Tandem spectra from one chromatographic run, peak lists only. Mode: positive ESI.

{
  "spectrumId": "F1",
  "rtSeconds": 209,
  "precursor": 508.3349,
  "mz": [95.034, 113.047, 139.090, 265.142, 307.189, 403.252, 405.268, 406.271, 407.277, 421.264, 449.259, 464.343, 465.347, 466.349],
  "int": [12, 27, 3, 3, 3, 3, 100, 27, 5, 3, 2, 86, 27, 4]
}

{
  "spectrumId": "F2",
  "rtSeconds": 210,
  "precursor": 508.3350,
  "mz": [95.034, 113.047, 265.141, 305.173, 403.254, 405.268, 406.271, 407.277, 421.263, 435.248, 462.331, 464.344, 465.347, 466.351],
  "int": [15, 29, 4, 2, 6, 100, 27, 4, 3, 3, 3, 83, 26, 4]
}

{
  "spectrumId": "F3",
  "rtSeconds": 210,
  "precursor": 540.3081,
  "mz": [127.010, 139.089, 145.022, 185.080, 186.086, 293.200, 419.230, 437.241, 438.245, 439.243, 481.234, 496.316, 497.320, 498.328],
  "int": [28, 7, 12, 21, 8, 7, 14, 100, 29, 8, 10, 65, 20, 22]
}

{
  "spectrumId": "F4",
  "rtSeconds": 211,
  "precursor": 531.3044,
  "mz": [155.065, 157.081, 158.084, 209.115, 225.148, 249.150, 250.154, 251.165, 277.182, 419.251, 455.274, 456.278, 457.280, 531.304],
  "int": [4, 47, 6, 4, 4, 14, 4, 10, 4, 3, 100, 31, 6, 75]
}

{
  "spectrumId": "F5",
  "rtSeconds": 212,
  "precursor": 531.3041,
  "mz": [155.064, 157.081, 158.084, 209.116, 249.150, 250.152, 251.165, 277.182, 293.178, 455.274, 456.278, 457.281, 529.287, 531.303],
  "int": [3, 49, 7, 4, 16, 4, 9, 5, 4, 100, 31, 4, 14, 70]
}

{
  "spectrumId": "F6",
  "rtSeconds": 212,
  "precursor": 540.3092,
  "mz": [127.009, 184.072, 185.079, 186.087, 230.080, 417.214, 418.217, 437.241, 438.245, 494.300, 495.304, 496.315, 497.320, 498.329],
  "int": [30, 23, 15, 17, 13, 81, 15, 56, 20, 100, 27, 51, 19, 24]
}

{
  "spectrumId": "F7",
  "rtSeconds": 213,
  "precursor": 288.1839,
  "mz": [107.048, 120.057, 131.050, 132.058, 133.066, 144.059, 145.067, 146.075, 158.076, 159.083, 160.091, 270.172, 271.176, 288.184],
  "int": [14, 6, 24, 23, 6, 18, 13, 9, 26, 18, 5, 39, 7, 100]
}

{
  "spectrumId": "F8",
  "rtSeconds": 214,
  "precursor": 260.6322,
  "mz": [107.024, 121.042, 124.993, 126.002, 127.009, 139.028, 170.055, 171.003, 177.109, 185.080, 186.086, 198.106, 229.072, 235.118],
  "int": [34, 14, 10, 55, 51, 16, 38, 12, 33, 100, 27, 17, 19, 46]
}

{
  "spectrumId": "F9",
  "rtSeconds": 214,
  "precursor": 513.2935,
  "mz": [155.065, 157.081, 158.084, 169.081, 183.098, 209.115, 237.149, 249.150, 251.165, 277.182, 409.267, 421.268, 439.279, 440.283],
  "int": [10, 57, 6, 5, 6, 4, 7, 13, 9, 10, 9, 6, 100, 23]
}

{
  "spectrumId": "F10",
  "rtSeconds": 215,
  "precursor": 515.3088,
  "mz": [155.065, 157.081, 158.084, 169.081, 183.099, 237.149, 249.149, 251.165, 277.182, 409.267, 421.268, 439.279, 440.282, 515.308],
  "int": [13, 73, 10, 8, 8, 11, 15, 11, 11, 11, 8, 100, 31, 86]
}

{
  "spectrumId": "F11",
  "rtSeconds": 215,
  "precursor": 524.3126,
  "mz": [127.010, 145.021, 199.090, 209.095, 281.119, 385.223, 403.234, 404.239, 421.246, 422.249, 423.246, 480.322, 481.323, 482.324],
  "int": [17, 7, 5, 17, 5, 5, 33, 8, 100, 29, 7, 71, 20, 7]
}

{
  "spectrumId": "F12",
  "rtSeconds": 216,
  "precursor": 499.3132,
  "mz": [107.061, 125.073, 153.070, 155.065, 157.081, 158.084, 159.096, 249.150, 250.156, 251.165, 423.284, 424.287, 425.291, 499.313],
  "int": [5, 9, 12, 6, 62, 8, 9, 14, 5, 6, 100, 32, 7, 47]
}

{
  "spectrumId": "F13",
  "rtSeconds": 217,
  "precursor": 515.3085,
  "mz": [155.065, 157.080, 158.084, 209.116, 249.150, 250.154, 277.182, 279.198, 421.267, 439.279, 440.283, 441.285, 513.293, 515.308],
  "int": [6, 53, 8, 7, 18, 5, 12, 6, 5, 100, 35, 6, 6, 68]
}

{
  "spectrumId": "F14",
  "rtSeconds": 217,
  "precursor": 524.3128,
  "mz": [127.009, 159.063, 185.079, 209.094, 263.109, 281.120, 377.183, 403.236, 421.246, 421.298, 422.249, 480.321, 480.375, 481.325],
  "int": [24, 14, 14, 13, 11, 10, 10, 32, 100, 16, 33, 75, 10, 24]
}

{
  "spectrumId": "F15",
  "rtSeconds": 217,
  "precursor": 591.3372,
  "mz": [136.053, 153.080, 154.063, 154.112, 199.092, 200.069, 276.087, 347.223, 348.227, 365.235, 366.239, 420.240, 589.311, 591.329],
  "int": [26, 51, 9, 14, 33, 13, 16, 100, 23, 75, 11, 12, 11, 19]
}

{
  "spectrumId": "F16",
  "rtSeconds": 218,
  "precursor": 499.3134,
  "mz": [155.065, 157.081, 158.085, 159.096, 169.081, 197.115, 209.115, 249.149, 250.156, 251.164, 405.271, 423.283, 424.287, 499.314],
  "int": [8, 53, 7, 6, 8, 6, 6, 15, 7, 12, 6, 100, 34, 56]
}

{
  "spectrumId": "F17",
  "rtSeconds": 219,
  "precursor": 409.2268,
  "mz": [82.037, 125.084, 128.048, 136.053, 153.082, 154.066, 154.083, 199.090, 317.211, 345.208, 362.261, 363.218, 390.256, 393.138],
  "int": [10, 14, 7, 30, 100, 8, 10, 42, 9, 36, 12, 9, 8, 12]
}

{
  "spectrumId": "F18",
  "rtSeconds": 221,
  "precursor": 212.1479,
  "mz": [69.003, 70.036, 86.033, 96.017, 98.034, 99.039, 105.045, 107.063, 109.077, 124.017, 127.088, 128.091, 152.994, 155.063],
  "int": [6, 15, 100, 4, 80, 6, 4, 4, 13, 8, 19, 4, 4, 10]
}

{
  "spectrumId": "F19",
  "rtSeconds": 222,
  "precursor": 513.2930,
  "mz": [153.071, 157.080, 167.087, 209.115, 210.120, 223.132, 225.148, 233.117, 247.134, 401.243, 419.252, 437.263, 438.267, 513.292],
  "int": [14, 20, 11, 47, 10, 12, 8, 8, 22, 9, 23, 100, 34, 93]
}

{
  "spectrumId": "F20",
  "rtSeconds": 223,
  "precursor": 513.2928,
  "mz": [153.072, 157.080, 173.076, 199.090, 201.074, 209.115, 210.121, 223.133, 233.118, 247.133, 419.251, 437.263, 438.267, 513.292],
  "int": [19, 34, 15, 12, 20, 55, 12, 17, 13, 28, 25, 99, 32, 100]
}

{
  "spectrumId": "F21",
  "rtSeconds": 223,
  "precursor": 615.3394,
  "mz": [136.053, 153.081, 199.090, 219.122, 353.214, 371.224, 372.229, 389.236, 390.240, 399.226, 417.231, 418.236, 569.332, 615.338],
  "int": [11, 100, 73, 20, 12, 76, 18, 67, 15, 10, 34, 12, 11, 30]
}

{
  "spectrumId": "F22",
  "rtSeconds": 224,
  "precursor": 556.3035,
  "mz": [154.113, 198.106, 371.263, 387.219, 408.233, 426.243, 451.257, 452.257, 494.302, 510.334, 511.335, 512.315, 513.317, 556.305],
  "int": [56, 88, 15, 14, 22, 61, 100, 27, 16, 78, 24, 61, 24, 25]
}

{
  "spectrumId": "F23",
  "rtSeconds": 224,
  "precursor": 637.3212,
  "mz": [153.080, 156.056, 184.055, 199.090, 299.152, 351.206, 361.225, 373.192, 391.254, 409.267, 437.114, 596.403, 635.362, 637.322],
  "int": [4, 4, 10, 9, 5, 5, 4, 4, 6, 6, 10, 3, 8, 100]
}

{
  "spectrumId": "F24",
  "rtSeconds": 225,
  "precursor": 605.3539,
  "mz": [136.053, 153.081, 154.066, 154.082, 199.090, 200.094, 276.131, 307.141, 361.240, 362.243, 379.251, 380.255, 559.345, 605.354],
  "int": [20, 58, 12, 7, 24, 3, 4, 5, 100, 24, 82, 22, 9, 24]
}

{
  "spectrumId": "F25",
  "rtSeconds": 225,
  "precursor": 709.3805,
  "mz": [153.080, 267.143, 307.140, 373.192, 427.219, 457.266, 473.286, 663.376, 671.405, 691.369, 692.373, 693.378, 707.363, 709.379],
  "int": [1, 1, 5, 2, 5, 2, 1, 2, 2, 47, 22, 3, 93, 100]
}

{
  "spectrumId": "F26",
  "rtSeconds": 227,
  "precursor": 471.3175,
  "mz": [128.049, 147.093, 153.081, 157.080, 158.082, 162.066, 175.103, 183.099, 199.091, 395.286, 396.294, 469.264, 469.334, 471.312],
  "int": [20, 12, 13, 100, 11, 13, 11, 12, 21, 66, 14, 14, 41, 30]
}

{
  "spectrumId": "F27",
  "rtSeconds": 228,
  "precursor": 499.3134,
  "mz": [155.065, 157.081, 158.084, 169.082, 183.098, 197.115, 249.150, 251.165, 279.199, 421.267, 423.284, 424.287, 425.290, 499.313],
  "int": [8, 85, 12, 5, 4, 5, 7, 10, 6, 5, 100, 34, 5, 45]
}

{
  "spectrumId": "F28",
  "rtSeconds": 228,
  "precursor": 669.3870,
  "mz": [153.082, 199.091, 200.093, 255.161, 273.172, 353.222, 425.274, 426.278, 443.285, 444.288, 453.272, 471.282, 472.285, 669.386],
  "int": [63, 100, 11, 10, 40, 12, 52, 17, 38, 12, 17, 60, 16, 36]
}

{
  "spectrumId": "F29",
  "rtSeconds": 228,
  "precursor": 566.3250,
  "mz": [127.009, 147.023, 184.072, 185.079, 186.088, 199.097, 212.104, 230.081, 319.217, 320.220, 353.222, 504.323, 522.333, 523.337],
  "int": [13, 32, 57, 34, 42, 31, 21, 56, 100, 21, 14, 21, 75, 23]
}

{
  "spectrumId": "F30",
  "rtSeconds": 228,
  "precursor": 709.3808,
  "mz": [153.081, 199.091, 353.220, 375.205, 376.209, 425.276, 443.285, 471.282, 669.385, 691.371, 692.372, 693.375, 707.365, 709.380],
  "int": [4, 8, 8, 4, 4, 4, 5, 7, 9, 29, 13, 4, 57, 100]
}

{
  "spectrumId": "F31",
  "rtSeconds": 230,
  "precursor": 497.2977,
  "mz": [157.081, 158.085, 159.097, 162.073, 169.082, 208.079, 249.148, 251.166, 403.256, 421.266, 422.273, 423.284, 424.287, 497.304],
  "int": [81, 10, 7, 11, 7, 14, 7, 12, 12, 23, 10, 100, 21, 22]
}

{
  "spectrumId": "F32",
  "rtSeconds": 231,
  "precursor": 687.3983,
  "mz": [153.081, 199.090, 353.221, 354.225, 425.274, 429.306, 443.285, 444.288, 447.317, 459.280, 461.295, 471.281, 673.415, 685.383],
  "int": [100, 90, 32, 15, 22, 28, 49, 16, 31, 34, 32, 13, 24, 22]
}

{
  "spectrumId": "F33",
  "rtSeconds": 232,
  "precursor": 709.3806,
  "mz": [153.081, 199.090, 273.173, 425.273, 429.305, 443.285, 444.290, 447.316, 471.282, 669.389, 670.388, 673.420, 707.365, 709.380],
  "int": [11, 14, 7, 9, 6, 10, 4, 7, 12, 19, 6, 7, 86, 100]
}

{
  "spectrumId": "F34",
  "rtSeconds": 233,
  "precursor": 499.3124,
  "mz": [157.081, 209.116, 221.116, 223.132, 235.133, 249.150, 250.157, 251.163, 252.167, 405.272, 406.275, 423.284, 424.286, 499.312],
  "int": [7, 8, 4, 8, 8, 15, 100, 29, 4, 27, 8, 13, 4, 31]
}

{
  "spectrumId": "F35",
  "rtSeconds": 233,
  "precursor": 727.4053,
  "mz": [153.081, 199.091, 273.171, 351.207, 425.276, 426.275, 443.284, 444.290, 453.271, 471.282, 472.283, 669.388, 670.387, 727.402],
  "int": [71, 84, 40, 23, 54, 20, 58, 22, 20, 84, 28, 100, 55, 30]
}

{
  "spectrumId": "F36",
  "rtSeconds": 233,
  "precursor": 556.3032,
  "mz": [95.034, 153.105, 154.113, 155.116, 184.055, 198.107, 199.092, 200.067, 371.263, 426.245, 494.301, 512.313, 513.315, 556.303],
  "int": [20, 12, 100, 10, 13, 41, 9, 13, 18, 12, 24, 42, 13, 30]
}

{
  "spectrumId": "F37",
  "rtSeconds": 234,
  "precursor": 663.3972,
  "mz": [153.081, 199.090, 329.153, 401.274, 419.286, 420.290, 421.301, 465.290, 643.328, 644.328, 645.390, 657.315, 661.347, 663.397],
  "int": [75, 100, 49, 62, 96, 20, 17, 45, 49, 20, 23, 19, 20, 57]
}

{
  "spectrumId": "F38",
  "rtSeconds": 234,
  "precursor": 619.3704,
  "mz": [136.054, 153.081, 154.066, 199.091, 375.256, 376.260, 393.268, 393.964, 394.270, 477.986, 540.004, 558.014, 573.362, 619.369],
  "int": [22, 65, 17, 22, 100, 24, 71, 3, 18, 5, 14, 4, 7, 22]
}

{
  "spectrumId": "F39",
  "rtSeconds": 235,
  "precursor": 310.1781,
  "mz": [82.038, 108.057, 119.062, 125.083, 128.048, 129.050, 133.080, 136.053, 137.059, 153.081, 154.067, 154.083, 199.090, 200.096],
  "int": [19, 5, 3, 22, 17, 3, 3, 45, 3, 100, 11, 9, 47, 6]
}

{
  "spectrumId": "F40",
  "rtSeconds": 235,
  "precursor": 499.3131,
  "mz": [155.065, 157.080, 195.100, 209.116, 235.133, 247.135, 249.150, 250.156, 251.164, 421.270, 422.271, 423.281, 497.297, 499.310],
  "int": [27, 39, 17, 26, 10, 12, 90, 42, 14, 20, 11, 17, 100, 42]
}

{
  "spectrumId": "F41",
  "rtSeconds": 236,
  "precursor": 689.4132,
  "mz": [136.054, 153.081, 154.066, 199.091, 353.221, 425.273, 443.285, 445.301, 446.304, 463.312, 464.316, 489.290, 687.396, 689.412],
  "int": [32, 85, 11, 43, 19, 11, 17, 93, 33, 100, 29, 13, 19, 38]
}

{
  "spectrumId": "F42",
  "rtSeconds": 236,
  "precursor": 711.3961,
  "mz": [353.224, 359.212, 373.189, 374.193, 375.208, 377.220, 389.187, 469.260, 709.380, 711.394],
  "int": [1, 1, 4, 1, 2, 1, 1, 2, 100, 46]
}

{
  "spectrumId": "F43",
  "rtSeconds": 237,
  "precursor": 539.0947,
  "mz": [153.082, 184.055, 185.080, 199.092, 335.248, 354.160, 363.166, 363.669, 377.061, 403.039, 439.262, 536.319, 537.327, 539.093],
  "int": [10, 19, 7, 11, 9, 7, 27, 13, 8, 9, 12, 8, 7, 100]
}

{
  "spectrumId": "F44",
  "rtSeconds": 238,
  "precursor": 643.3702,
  "mz": [153.081, 154.084, 199.090, 229.143, 247.155, 381.246, 399.257, 400.261, 417.268, 418.272, 445.264, 446.268, 597.362, 643.370],
  "int": [100, 9, 58, 8, 15, 10, 99, 27, 80, 22, 27, 9, 10, 36]
}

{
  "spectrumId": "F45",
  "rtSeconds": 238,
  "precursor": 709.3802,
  "mz": [341.150, 353.220, 354.224, 357.194, 363.167, 369.186, 375.203, 376.207, 377.220, 379.203, 389.185, 469.263, 667.327, 709.379],
  "int": [1, 9, 3, 1, 2, 1, 3, 2, 1, 2, 1, 3, 1, 100]
}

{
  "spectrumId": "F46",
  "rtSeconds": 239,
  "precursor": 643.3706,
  "mz": [136.053, 153.081, 154.066, 154.083, 199.090, 247.156, 381.247, 399.257, 400.260, 417.268, 418.271, 445.265, 597.363, 643.371],
  "int": [13, 86, 8, 8, 31, 6, 9, 100, 27, 80, 22, 11, 8, 31]
}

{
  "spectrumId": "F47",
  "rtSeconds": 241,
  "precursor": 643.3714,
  "mz": [136.053, 153.082, 154.066, 154.084, 199.090, 247.156, 381.246, 399.258, 400.261, 417.268, 418.272, 445.266, 597.365, 643.370],
  "int": [15, 96, 10, 9, 33, 5, 11, 100, 29, 67, 20, 8, 7, 25]
}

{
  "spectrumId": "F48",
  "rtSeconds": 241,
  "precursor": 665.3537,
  "mz": [127.009, 153.081, 199.091, 212.105, 253.124, 311.192, 353.222, 419.283, 437.296, 547.352, 624.441, 625.443, 663.401, 665.353],
  "int": [8, 7, 8, 8, 17, 14, 14, 9, 11, 5, 41, 12, 10, 100]
}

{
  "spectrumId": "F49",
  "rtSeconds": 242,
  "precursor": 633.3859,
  "mz": [136.053, 153.081, 154.066, 182.063, 199.090, 254.198, 389.273, 390.276, 391.280, 407.284, 408.287, 587.379, 588.382, 633.386],
  "int": [22, 69, 17, 3, 23, 3, 100, 28, 4, 82, 21, 9, 3, 27]
}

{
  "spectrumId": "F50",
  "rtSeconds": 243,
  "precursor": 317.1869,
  "mz": [82.037, 125.084, 128.048, 136.054, 149.074, 153.081, 154.066, 154.084, 199.091, 200.093, 253.181, 271.193, 299.188, 315.185],
  "int": [21, 18, 17, 42, 5, 100, 9, 8, 52, 5, 8, 9, 5, 12]
}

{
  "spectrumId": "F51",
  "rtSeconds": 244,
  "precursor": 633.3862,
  "mz": [136.053, 153.081, 154.064, 199.090, 303.220, 317.200, 327.183, 335.214, 353.219, 389.273, 390.276, 407.283, 408.287, 633.390],
  "int": [21, 57, 10, 34, 20, 11, 13, 14, 41, 100, 22, 83, 12, 28]
}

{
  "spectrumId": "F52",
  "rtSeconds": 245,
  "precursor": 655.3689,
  "mz": [186.087, 199.091, 317.198, 327.184, 333.194, 335.210, 335.249, 342.163, 347.211, 351.206, 353.223, 354.225, 554.284, 655.368],
  "int": [9, 9, 17, 10, 17, 46, 24, 17, 10, 14, 100, 13, 12, 49]
}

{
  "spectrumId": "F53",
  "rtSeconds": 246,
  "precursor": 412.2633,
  "mz": [152.122, 189.036, 201.038, 217.032, 238.165, 240.145, 256.176, 308.211, 369.188, 376.243, 394.252, 395.255, 396.260, 412.263],
  "int": [2, 5, 2, 6, 8, 8, 9, 3, 3, 3, 100, 26, 4, 43]
}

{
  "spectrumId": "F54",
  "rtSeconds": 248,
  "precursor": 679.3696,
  "mz": [185.080, 186.084, 187.077, 335.210, 349.192, 353.219, 363.206, 364.209, 367.238, 368.242, 369.187, 387.198, 632.433, 679.370],
  "int": [16, 9, 11, 24, 9, 12, 14, 11, 54, 11, 20, 17, 9, 100]
}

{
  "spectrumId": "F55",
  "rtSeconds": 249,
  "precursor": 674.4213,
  "mz": [185.080, 186.086, 229.073, 230.081, 317.198, 331.176, 333.195, 335.211, 351.206, 362.205, 367.238, 630.431, 631.433, 674.419],
  "int": [100, 17, 10, 18, 5, 5, 9, 21, 5, 5, 22, 26, 13, 18]
}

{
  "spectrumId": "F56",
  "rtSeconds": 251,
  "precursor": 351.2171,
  "mz": [81.042, 82.038, 107.061, 125.084, 128.048, 136.053, 153.082, 199.091, 200.093, 217.114, 287.194, 305.209, 333.209, 349.189],
  "int": [6, 24, 8, 27, 22, 29, 100, 80, 5, 6, 5, 9, 8, 5]
}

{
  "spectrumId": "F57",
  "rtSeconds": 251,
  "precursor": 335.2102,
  "mz": [82.038, 125.084, 127.010, 128.047, 133.079, 136.052, 145.080, 153.082, 154.084, 199.090, 253.121, 315.187, 333.194, 335.209],
  "int": [53, 37, 8, 47, 8, 28, 10, 100, 9, 47, 8, 8, 22, 18]
}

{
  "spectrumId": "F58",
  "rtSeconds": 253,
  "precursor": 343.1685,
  "mz": [99.055, 125.084, 128.047, 136.053, 153.082, 175.093, 193.106, 199.092, 291.186, 293.200, 296.180, 314.189, 341.164, 343.171],
  "int": [7, 10, 7, 6, 20, 8, 8, 11, 8, 11, 11, 7, 50, 100]
}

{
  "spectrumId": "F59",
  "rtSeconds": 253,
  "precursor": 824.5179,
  "mz": [141.081, 169.078, 226.128, 282.169, 283.173, 323.186, 353.246, 381.242, 394.227, 468.277, 507.315, 599.375, 600.379, 606.386],
  "int": [9, 53, 10, 60, 11, 17, 21, 36, 29, 19, 15, 100, 36, 8]
}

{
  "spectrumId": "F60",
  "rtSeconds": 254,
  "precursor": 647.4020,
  "mz": [136.053, 153.081, 154.066, 199.090, 335.209, 355.168, 367.236, 403.289, 404.293, 421.300, 422.304, 547.352, 602.397, 647.401],
  "int": [14, 66, 15, 20, 19, 10, 13, 100, 25, 64, 28, 7, 8, 28]
}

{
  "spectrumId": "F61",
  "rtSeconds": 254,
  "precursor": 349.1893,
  "mz": [82.037, 125.084, 128.047, 136.053, 145.043, 153.081, 159.059, 191.051, 199.091, 201.110, 213.113, 221.076, 290.199, 349.187],
  "int": [39, 26, 34, 26, 11, 100, 21, 8, 40, 12, 11, 6, 7, 11]
}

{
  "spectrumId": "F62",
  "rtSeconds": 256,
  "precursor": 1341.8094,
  "mz": [153.082, 199.092, 427.289, 428.293, 445.301, 446.306, 473.297, 474.300, 625.396, 626.398, 671.403, 672.405, 673.412, 709.353],
  "int": [3, 3, 13, 3, 32, 9, 9, 3, 5, 2, 100, 39, 9, 2]
}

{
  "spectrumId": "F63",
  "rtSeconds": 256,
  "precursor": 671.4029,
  "mz": [136.053, 153.081, 154.084, 199.091, 275.188, 409.278, 427.289, 428.293, 445.301, 446.305, 473.297, 474.300, 625.398, 671.402],
  "int": [10, 100, 9, 55, 11, 9, 97, 29, 62, 19, 20, 6, 7, 29]
}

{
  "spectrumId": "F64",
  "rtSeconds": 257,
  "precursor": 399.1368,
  "mz": [128.039, 129.047, 130.050, 157.044, 158.048, 172.033, 173.040, 174.044, 185.042, 187.057, 188.061, 213.038, 231.050, 232.053],
  "int": [8, 89, 10, 98, 12, 10, 75, 7, 27, 100, 11, 11, 66, 9]
}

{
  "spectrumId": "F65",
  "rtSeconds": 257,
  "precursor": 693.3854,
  "mz": [231.050, 335.212, 343.144, 349.190, 350.192, 351.203, 352.212, 353.221, 355.175, 367.235, 375.208, 649.393, 691.375, 693.385],
  "int": [1, 1, 1, 6, 1, 4, 1, 3, 2, 2, 1, 1, 1, 100]
}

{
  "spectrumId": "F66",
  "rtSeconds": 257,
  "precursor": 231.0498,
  "mz": [115.030, 117.046, 127.009, 127.033, 128.039, 129.046, 130.052, 143.028, 145.043, 155.034, 157.045, 173.038, 185.041, 187.055],
  "int": [30, 11, 6, 8, 41, 100, 8, 8, 11, 20, 22, 21, 27, 7]
}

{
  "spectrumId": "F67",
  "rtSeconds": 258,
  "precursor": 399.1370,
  "mz": [129.047, 135.022, 136.026, 157.045, 166.043, 173.040, 181.067, 185.042, 187.057, 203.053, 207.084, 213.038, 231.050, 350.104],
  "int": [53, 100, 9, 41, 9, 42, 36, 18, 44, 30, 7, 10, 26, 12]
}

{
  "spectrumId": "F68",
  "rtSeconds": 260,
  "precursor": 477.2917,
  "mz": [82.038, 107.061, 125.084, 128.049, 135.022, 136.053, 153.082, 159.097, 199.091, 200.090, 203.054, 231.048, 303.222, 475.269],
  "int": [8, 8, 24, 10, 16, 14, 100, 12, 98, 10, 13, 8, 10, 8]
}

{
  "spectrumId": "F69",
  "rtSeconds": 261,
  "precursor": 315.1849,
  "mz": [143.063, 155.065, 156.068, 182.090, 183.097, 197.115, 198.119, 201.074, 203.090, 225.148, 241.071, 271.121, 283.121, 313.169],
  "int": [5, 100, 13, 3, 3, 64, 9, 4, 3, 3, 2, 4, 2, 14]
}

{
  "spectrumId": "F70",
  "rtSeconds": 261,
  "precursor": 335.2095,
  "mz": [82.037, 93.043, 95.060, 108.056, 121.078, 125.084, 128.048, 136.053, 145.080, 153.082, 154.083, 199.090, 333.196, 335.210],
  "int": [34, 5, 6, 7, 6, 20, 22, 44, 5, 93, 7, 35, 8, 100]
}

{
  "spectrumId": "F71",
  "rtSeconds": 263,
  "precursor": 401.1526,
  "mz": [103.029, 131.026, 135.022, 136.028, 148.030, 161.039, 166.042, 173.041, 181.067, 182.071, 187.057, 223.080, 334.109, 383.140],
  "int": [2, 13, 15, 3, 6, 8, 6, 5, 100, 11, 2, 2, 3, 4]
}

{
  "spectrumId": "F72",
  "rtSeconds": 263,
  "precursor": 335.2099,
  "mz": [82.037, 108.057, 125.084, 127.009, 128.047, 133.079, 136.053, 153.081, 159.097, 185.080, 186.086, 199.091, 333.193, 335.209],
  "int": [44, 11, 32, 7, 26, 7, 65, 100, 9, 24, 8, 33, 30, 78]
}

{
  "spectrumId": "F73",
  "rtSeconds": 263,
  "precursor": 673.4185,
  "mz": [136.053, 153.082, 185.080, 186.084, 199.090, 230.080, 335.209, 361.190, 429.305, 430.308, 447.316, 448.319, 628.414, 673.416],
  "int": [16, 73, 69, 11, 28, 14, 16, 39, 100, 29, 69, 15, 25, 33]
}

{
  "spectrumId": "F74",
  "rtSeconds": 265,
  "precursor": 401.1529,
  "mz": [107.061, 131.026, 135.022, 149.076, 153.082, 167.051, 173.043, 181.067, 182.071, 202.084, 380.234, 390.211, 398.233, 399.238],
  "int": [5, 20, 11, 6, 5, 6, 7, 92, 9, 5, 5, 7, 100, 83]
}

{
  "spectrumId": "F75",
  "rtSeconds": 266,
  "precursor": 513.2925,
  "mz": [146.039, 154.102, 188.052, 212.111, 308.211, 309.215, 326.223, 327.225, 339.196, 341.176, 468.353, 495.282, 496.284, 513.292],
  "int": [23, 16, 60, 17, 56, 12, 100, 19, 12, 23, 14, 51, 17, 53]
}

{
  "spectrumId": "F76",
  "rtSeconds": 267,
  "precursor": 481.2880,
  "mz": [81.043, 109.078, 147.061, 154.112, 157.082, 161.112, 184.056, 199.088, 271.189, 351.174, 394.261, 405.267, 479.278, 481.289],
  "int": [2, 2, 2, 2, 2, 2, 2, 3, 2, 2, 2, 2, 2, 100]
}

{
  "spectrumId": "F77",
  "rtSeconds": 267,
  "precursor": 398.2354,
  "mz": [82.038, 128.047, 136.053, 153.081, 154.098, 172.115, 180.084, 181.067, 199.091, 333.165, 351.172, 369.186, 396.309, 398.234],
  "int": [28, 25, 16, 61, 16, 31, 23, 26, 50, 25, 40, 15, 15, 100]
}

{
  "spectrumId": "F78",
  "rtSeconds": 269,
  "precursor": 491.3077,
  "mz": [82.038, 125.084, 128.048, 136.054, 153.081, 154.084, 184.055, 199.090, 200.094, 275.188, 409.278, 427.289, 428.292, 445.300],
  "int": [8, 14, 8, 11, 100, 10, 4, 91, 10, 5, 3, 13, 4, 7]
}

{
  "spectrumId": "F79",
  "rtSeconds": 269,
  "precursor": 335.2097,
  "mz": [82.038, 108.056, 125.084, 128.048, 136.054, 137.056, 153.081, 154.066, 154.084, 195.081, 195.120, 199.090, 333.194, 335.209],
  "int": [39, 7, 27, 27, 54, 3, 100, 7, 5, 4, 3, 40, 13, 72]
}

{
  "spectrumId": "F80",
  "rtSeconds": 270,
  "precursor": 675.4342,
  "mz": [136.053, 153.081, 154.066, 199.091, 296.247, 431.321, 432.325, 433.328, 449.333, 450.336, 451.340, 629.427, 630.430, 675.434],
  "int": [19, 56, 14, 20, 2, 100, 31, 5, 84, 26, 4, 9, 4, 36]
}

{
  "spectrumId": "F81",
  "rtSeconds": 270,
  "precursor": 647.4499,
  "mz": [311.193, 317.200, 333.194, 334.200, 335.210, 336.213, 337.224, 338.228, 339.185, 606.427],
  "int": [1, 2, 15, 3, 100, 19, 10, 2, 1, 1]
}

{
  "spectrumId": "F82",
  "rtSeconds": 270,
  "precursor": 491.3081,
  "mz": [82.037, 86.069, 104.082, 125.084, 128.048, 136.054, 153.081, 184.056, 199.090, 200.092, 338.213, 357.186, 357.688, 431.322],
  "int": [10, 7, 21, 18, 9, 22, 85, 100, 83, 10, 8, 14, 8, 10]
}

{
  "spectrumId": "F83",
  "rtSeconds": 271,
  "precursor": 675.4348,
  "mz": [136.054, 153.082, 154.066, 199.091, 296.247, 431.322, 432.325, 433.328, 449.333, 450.336, 451.339, 629.427, 630.432, 675.434],
  "int": [24, 73, 18, 23, 3, 100, 29, 4, 74, 22, 3, 7, 3, 28]
}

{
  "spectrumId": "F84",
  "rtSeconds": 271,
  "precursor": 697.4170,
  "mz": [153.082, 199.090, 303.219, 335.210, 389.185, 455.322, 456.326, 473.333, 474.335, 499.310, 501.329, 653.425, 677.437, 697.417],
  "int": [5, 3, 1, 1, 1, 6, 2, 5, 1, 1, 2, 2, 1, 100]
}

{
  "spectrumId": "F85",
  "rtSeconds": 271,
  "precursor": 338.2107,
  "mz": [82.038, 108.056, 125.084, 128.048, 134.038, 136.054, 137.058, 153.081, 154.066, 154.084, 182.064, 199.091, 200.093, 336.214],
  "int": [19, 4, 16, 12, 2, 39, 2, 100, 9, 8, 3, 48, 4, 15]
}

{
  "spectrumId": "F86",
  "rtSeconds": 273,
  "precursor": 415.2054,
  "mz": [91.028, 107.061, 108.064, 111.018, 117.046, 119.062, 120.065, 133.042, 135.058, 136.060, 412.299],
  "int": [4, 10, 1, 1, 2, 100, 11, 3, 17, 2, 1]
}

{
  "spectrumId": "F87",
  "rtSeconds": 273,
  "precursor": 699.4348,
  "mz": [153.082, 154.084, 199.091, 303.220, 337.227, 455.322, 456.326, 473.333, 474.339, 501.330, 502.339, 653.427, 697.415, 699.433],
  "int": [92, 12, 55, 17, 17, 100, 35, 68, 20, 26, 11, 8, 52, 44]
}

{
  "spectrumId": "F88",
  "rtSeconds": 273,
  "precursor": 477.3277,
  "mz": [82.038, 125.084, 128.047, 136.053, 153.082, 154.085, 199.090, 200.094, 413.309, 431.323, 459.316, 475.306, 475.346, 477.327],
  "int": [8, 14, 9, 4, 75, 8, 100, 11, 2, 2, 2, 2, 2, 3]
}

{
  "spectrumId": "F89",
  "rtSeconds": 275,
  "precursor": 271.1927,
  "mz": [117.045, 129.047, 131.063, 141.048, 143.064, 155.065, 156.070, 159.096, 169.081, 171.097, 173.113, 182.090, 197.115, 211.131],
  "int": [63, 50, 38, 13, 41, 87, 17, 71, 29, 100, 38, 14, 60, 17]
}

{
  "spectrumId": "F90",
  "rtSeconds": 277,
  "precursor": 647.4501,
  "mz": [185.114, 217.106, 273.172, 279.218, 287.188, 318.290, 319.291, 331.178, 332.182, 333.185, 335.210, 336.214, 337.225, 338.228],
  "int": [2, 5, 2, 2, 3, 10, 2, 83, 45, 7, 100, 21, 26, 3]
}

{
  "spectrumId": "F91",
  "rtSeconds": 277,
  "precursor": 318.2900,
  "mz": [81.042, 95.059, 252.254, 254.270, 256.249, 264.255, 265.256, 270.266, 271.268, 282.267, 283.270, 300.278, 301.282, 318.289],
  "int": [5, 8, 22, 16, 6, 30, 5, 32, 5, 100, 17, 40, 7, 19]
}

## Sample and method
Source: Lycoperdon nigrescens
Instrument: impact HD
Setting: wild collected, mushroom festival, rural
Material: mushroom fruiting body tissue
Extract: methanol
Data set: Mount Pisgah Mushrooms 2019 Samples
Repository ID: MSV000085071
